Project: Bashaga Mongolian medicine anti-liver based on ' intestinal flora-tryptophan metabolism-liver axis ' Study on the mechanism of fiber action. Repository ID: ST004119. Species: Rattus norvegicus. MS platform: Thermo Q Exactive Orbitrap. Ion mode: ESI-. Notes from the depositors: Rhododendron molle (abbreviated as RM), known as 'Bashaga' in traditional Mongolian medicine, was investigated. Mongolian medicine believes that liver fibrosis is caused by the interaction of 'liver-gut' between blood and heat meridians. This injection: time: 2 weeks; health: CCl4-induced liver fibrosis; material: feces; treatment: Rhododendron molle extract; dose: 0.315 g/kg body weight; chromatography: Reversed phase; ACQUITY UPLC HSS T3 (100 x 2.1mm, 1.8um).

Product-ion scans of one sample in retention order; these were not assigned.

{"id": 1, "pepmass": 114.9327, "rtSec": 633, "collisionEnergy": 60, "peaks": [[97.930, 7], [99.924, 100]]}

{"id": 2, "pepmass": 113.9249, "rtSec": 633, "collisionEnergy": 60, "peaks": [[97.930, 100], [113.925, 14]]}

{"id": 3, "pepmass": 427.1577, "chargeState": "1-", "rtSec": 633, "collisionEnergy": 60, "peaks": [[99.924, 100], [100.924, 7], [100.932, 11], [115.919, 37], [116.927, 41]]}

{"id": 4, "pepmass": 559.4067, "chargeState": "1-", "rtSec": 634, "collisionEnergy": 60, "peaks": [[61.987, 100]]}

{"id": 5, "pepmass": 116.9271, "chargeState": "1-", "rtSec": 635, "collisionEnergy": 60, "peaks": [[99.924, 100], [100.924, 15], [116.927, 11]]}

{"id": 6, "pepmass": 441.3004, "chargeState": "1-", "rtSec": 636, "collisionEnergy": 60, "peaks": [[60.311, 26], [69.287, 22], [70.310, 23], [92.341, 100], [99.924, 28], [135.865, 24], [153.408, 25], [238.968, 24]]}

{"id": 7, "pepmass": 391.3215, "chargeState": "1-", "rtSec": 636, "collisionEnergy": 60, "peaks": [[81.033, 100], [122.036, 57], [135.044, 24], [138.914, 11], [222.842, 12], [255.984, 13], [332.012, 12], [352.135, 11], [391.322, 65]]}

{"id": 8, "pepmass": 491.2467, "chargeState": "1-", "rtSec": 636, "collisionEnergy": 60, "peaks": [[99.924, 100], [100.924, 5], [115.919, 6]]}

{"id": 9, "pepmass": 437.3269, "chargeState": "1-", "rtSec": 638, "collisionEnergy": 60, "peaks": [[73.362, 66], [74.533, 55], [99.924, 100], [112.424, 66], [116.928, 72], [306.385, 58]]}

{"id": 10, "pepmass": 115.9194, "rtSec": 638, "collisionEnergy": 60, "peaks": [[99.924, 100], [100.924, 5], [115.919, 14]]}

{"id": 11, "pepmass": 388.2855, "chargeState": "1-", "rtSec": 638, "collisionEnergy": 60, "peaks": [[53.505, 19], [62.903, 20], [64.080, 20], [71.385, 24], [87.659, 22], [92.343, 100], [114.628, 24], [131.482, 24]]}

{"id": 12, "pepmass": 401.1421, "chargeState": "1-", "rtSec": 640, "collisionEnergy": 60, "peaks": [[61.987, 16], [72.940, 7], [99.924, 100], [107.026, 9], [115.919, 18], [136.895, 9], [281.916, 9], [310.931, 9]]}

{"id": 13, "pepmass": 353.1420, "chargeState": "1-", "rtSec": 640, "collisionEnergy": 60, "peaks": [[88.039, 8], [99.924, 100], [100.932, 4], [115.919, 17], [116.927, 98]]}

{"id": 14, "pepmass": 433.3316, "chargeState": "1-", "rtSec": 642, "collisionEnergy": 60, "peaks": [[56.990, 55], [61.987, 100], [65.091, 55], [148.152, 59], [154.075, 60]]}

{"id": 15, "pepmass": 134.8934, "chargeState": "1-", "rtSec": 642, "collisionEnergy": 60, "peaks": [[99.924, 100], [100.925, 14], [134.893, 40]]}

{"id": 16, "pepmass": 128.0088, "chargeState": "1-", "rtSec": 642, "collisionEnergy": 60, "peaks": [[59.042, 28], [73.969, 24], [80.774, 26], [88.284, 27], [92.339, 31], [92.344, 100]]}

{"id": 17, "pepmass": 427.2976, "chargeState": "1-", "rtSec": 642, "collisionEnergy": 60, "peaks": [[98.071, 16], [99.924, 100], [101.905, 16], [115.919, 17], [116.927, 34], [170.940, 17], [188.993, 17], [280.185, 22], [329.241, 22], [373.191, 20]]}

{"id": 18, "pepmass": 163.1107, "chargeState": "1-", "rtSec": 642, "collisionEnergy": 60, "peaks": [[61.987, 100], [87.583, 18], [89.924, 24], [95.503, 21], [100.924, 23], [156.306, 20]]}

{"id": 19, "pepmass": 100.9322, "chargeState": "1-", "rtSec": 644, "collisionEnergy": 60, "peaks": [[99.924, 100], [100.924, 9], [100.932, 7], [100.960, 1]]}

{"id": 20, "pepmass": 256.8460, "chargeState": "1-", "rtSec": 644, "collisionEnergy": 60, "peaks": [[61.987, 11], [99.924, 100], [116.927, 68], [221.072, 10]]}

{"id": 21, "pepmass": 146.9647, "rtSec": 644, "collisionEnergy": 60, "peaks": [[61.987, 100]]}

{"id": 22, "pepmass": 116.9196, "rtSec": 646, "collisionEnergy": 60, "peaks": [[99.924, 100], [100.924, 15]]}

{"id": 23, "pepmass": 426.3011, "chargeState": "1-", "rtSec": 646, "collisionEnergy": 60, "peaks": [[54.913, 46], [99.924, 100], [116.927, 65], [275.331, 56]]}

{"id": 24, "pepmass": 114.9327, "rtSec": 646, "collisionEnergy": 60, "peaks": [[97.930, 6], [99.924, 100]]}

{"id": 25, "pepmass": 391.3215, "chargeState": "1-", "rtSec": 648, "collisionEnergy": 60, "peaks": [[96.111, 76], [147.119, 92], [294.075, 97], [342.754, 100]]}

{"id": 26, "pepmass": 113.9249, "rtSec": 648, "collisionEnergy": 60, "peaks": [[97.930, 100], [113.925, 16]]}

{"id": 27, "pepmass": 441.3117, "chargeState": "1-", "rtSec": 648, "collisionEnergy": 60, "peaks": [[50.943, 78], [66.087, 77], [78.958, 100], [116.050, 82], [356.239, 84]]}

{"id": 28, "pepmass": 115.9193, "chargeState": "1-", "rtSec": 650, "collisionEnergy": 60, "peaks": [[99.924, 100], [100.924, 5], [115.919, 10]]}

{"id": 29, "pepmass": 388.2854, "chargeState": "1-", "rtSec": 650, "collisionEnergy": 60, "peaks": [[61.987, 100], [108.092, 84], [217.808, 83], [222.045, 82], [313.255, 97], [326.889, 96]]}

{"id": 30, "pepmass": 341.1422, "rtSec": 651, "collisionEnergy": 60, "peaks": [[99.924, 80], [100.924, 5], [100.932, 6], [115.919, 19], [116.927, 100], [117.927, 5], [163.112, 5], [164.115, 5]]}

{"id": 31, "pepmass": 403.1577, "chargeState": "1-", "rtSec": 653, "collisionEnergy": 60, "peaks": [[99.924, 100], [115.919, 12], [116.927, 39]]}

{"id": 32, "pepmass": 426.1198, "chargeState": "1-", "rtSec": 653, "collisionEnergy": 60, "peaks": [[61.987, 8], [99.924, 96], [115.919, 23], [116.927, 100], [117.927, 7], [163.204, 4], [187.185, 5], [234.117, 4]]}

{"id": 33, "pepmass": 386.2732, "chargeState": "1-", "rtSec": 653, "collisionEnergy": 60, "peaks": [[64.977, 21], [81.936, 22], [99.924, 100], [115.919, 38], [116.927, 36], [251.051, 27]]}

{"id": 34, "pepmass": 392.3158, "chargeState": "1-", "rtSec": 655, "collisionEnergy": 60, "peaks": [[52.592, 19], [58.129, 23], [58.334, 19], [68.010, 19], [85.296, 21], [92.343, 100], [135.589, 22], [206.214, 22], [235.355, 24]]}

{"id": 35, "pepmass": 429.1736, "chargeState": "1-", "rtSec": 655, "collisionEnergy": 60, "peaks": [[99.924, 100], [115.919, 8], [116.927, 58], [374.350, 4]]}

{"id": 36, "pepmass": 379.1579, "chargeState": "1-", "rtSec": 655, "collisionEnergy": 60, "peaks": [[99.924, 100], [115.919, 17], [116.927, 90]]}

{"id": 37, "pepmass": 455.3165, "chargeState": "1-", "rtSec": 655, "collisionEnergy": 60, "peaks": [[182.124, 80], [226.942, 100], [229.037, 83], [255.855, 91], [307.068, 88]]}

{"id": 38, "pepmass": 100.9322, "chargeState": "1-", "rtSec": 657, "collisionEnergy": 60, "peaks": [[99.924, 100], [100.924, 8], [100.932, 8], [100.959, 1]]}

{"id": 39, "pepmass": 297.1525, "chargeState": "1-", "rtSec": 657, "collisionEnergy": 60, "peaks": [[79.956, 28], [119.049, 34], [183.011, 100], [207.867, 6]]}

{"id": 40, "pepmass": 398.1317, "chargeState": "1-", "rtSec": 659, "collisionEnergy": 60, "peaks": [[57.984, 5], [97.102, 5], [99.924, 100], [104.049, 4], [116.927, 8], [118.898, 55], [384.032, 5], [387.814, 5]]}

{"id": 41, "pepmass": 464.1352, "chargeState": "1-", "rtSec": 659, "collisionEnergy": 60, "peaks": [[61.987, 7], [96.958, 12], [99.924, 100], [115.919, 27], [116.927, 96]]}

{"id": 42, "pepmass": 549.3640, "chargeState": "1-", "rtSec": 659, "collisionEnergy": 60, "peaks": [[55.018, 22], [59.012, 100], [61.987, 35], [71.012, 32], [256.116, 26], [354.910, 24], [411.736, 29], [427.852, 24], [440.488, 24]]}

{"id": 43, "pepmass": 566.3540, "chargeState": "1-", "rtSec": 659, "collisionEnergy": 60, "peaks": [[61.987, 100]]}

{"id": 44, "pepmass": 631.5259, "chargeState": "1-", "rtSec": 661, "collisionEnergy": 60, "peaks": [[61.987, 100]]}

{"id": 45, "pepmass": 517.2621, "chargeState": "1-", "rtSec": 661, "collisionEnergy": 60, "peaks": [[61.987, 34], [99.924, 100], [100.932, 6], [115.920, 40], [116.927, 42], [152.005, 5], [292.317, 5]]}

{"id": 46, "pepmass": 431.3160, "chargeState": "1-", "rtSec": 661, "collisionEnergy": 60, "peaks": [[69.072, 8], [92.123, 9], [95.964, 9], [107.049, 76], [122.036, 24], [135.044, 100], [177.902, 20], [383.786, 12], [431.319, 13]]}

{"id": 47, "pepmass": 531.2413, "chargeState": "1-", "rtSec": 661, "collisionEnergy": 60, "peaks": [[61.987, 7], [99.924, 100], [115.919, 20], [116.927, 23], [135.044, 6], [146.164, 5]]}

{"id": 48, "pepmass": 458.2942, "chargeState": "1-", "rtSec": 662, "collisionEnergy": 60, "peaks": [[60.096, 16], [73.529, 19], [82.919, 21], [92.342, 100], [133.292, 23], [189.975, 18], [193.584, 18], [303.556, 25]]}

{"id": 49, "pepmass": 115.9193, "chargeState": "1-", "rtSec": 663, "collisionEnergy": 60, "peaks": [[99.924, 100], [100.924, 7], [115.919, 10]]}

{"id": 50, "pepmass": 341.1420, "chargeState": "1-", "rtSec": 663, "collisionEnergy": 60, "peaks": [[99.924, 92], [100.932, 5], [115.919, 14], [116.927, 100], [117.927, 6]]}

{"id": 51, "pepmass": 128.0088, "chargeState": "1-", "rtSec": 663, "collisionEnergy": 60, "peaks": [[83.279, 50], [92.340, 100], [93.868, 46], [99.924, 85]]}

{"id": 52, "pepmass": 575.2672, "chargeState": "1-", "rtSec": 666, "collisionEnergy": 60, "peaks": [[63.028, 14], [99.924, 100], [115.919, 18], [116.927, 17], [388.363, 16]]}

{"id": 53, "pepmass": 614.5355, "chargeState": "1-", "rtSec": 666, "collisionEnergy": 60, "peaks": [[57.033, 55], [61.987, 97], [94.014, 66], [227.839, 75], [399.239, 100], [521.031, 89]]}

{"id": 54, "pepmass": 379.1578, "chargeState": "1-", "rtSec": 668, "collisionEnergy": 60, "peaks": [[99.924, 100], [100.924, 7], [100.932, 6], [115.919, 21], [116.927, 97], [117.927, 5]]}

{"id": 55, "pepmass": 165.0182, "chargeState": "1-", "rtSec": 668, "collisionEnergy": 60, "peaks": [[58.239, 42], [75.031, 45], [82.775, 43], [92.340, 69], [92.345, 100], [95.486, 50], [132.506, 64]]}

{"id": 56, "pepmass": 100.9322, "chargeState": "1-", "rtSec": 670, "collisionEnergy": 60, "peaks": [[99.924, 100], [100.924, 9], [100.932, 7], [100.959, 2]]}

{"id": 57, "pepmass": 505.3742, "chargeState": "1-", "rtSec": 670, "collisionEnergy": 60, "peaks": [[75.962, 46], [99.924, 100], [115.147, 40], [374.173, 51], [436.131, 54], [474.966, 54]]}

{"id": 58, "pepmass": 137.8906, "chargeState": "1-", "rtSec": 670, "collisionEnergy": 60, "peaks": [[65.038, 5], [74.038, 4], [93.033, 45], [99.924, 100], [100.925, 32], [101.923, 8], [114.849, 5], [137.890, 9]]}

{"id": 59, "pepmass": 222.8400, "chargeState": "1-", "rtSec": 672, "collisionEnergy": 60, "peaks": [[59.223, 6], [84.212, 8], [84.391, 7], [99.924, 100], [104.170, 7], [104.225, 7], [119.294, 7], [121.755, 7], [132.860, 7], [133.072, 9], [175.727, 8]]}

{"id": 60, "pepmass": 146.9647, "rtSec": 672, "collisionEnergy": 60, "peaks": [[61.987, 100]]}

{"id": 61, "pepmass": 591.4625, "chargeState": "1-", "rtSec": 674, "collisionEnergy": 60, "peaks": [[56.903, 48], [61.987, 100], [111.892, 65], [334.751, 76], [356.917, 67], [370.680, 68]]}

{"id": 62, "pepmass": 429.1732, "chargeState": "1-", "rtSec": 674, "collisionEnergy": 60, "peaks": [[56.077, 7], [59.044, 6], [99.924, 100], [115.919, 14], [116.927, 44], [180.172, 8], [306.085, 8], [307.851, 8], [382.296, 9]]}

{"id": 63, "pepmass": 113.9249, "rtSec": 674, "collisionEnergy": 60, "peaks": [[97.930, 100], [113.925, 19]]}
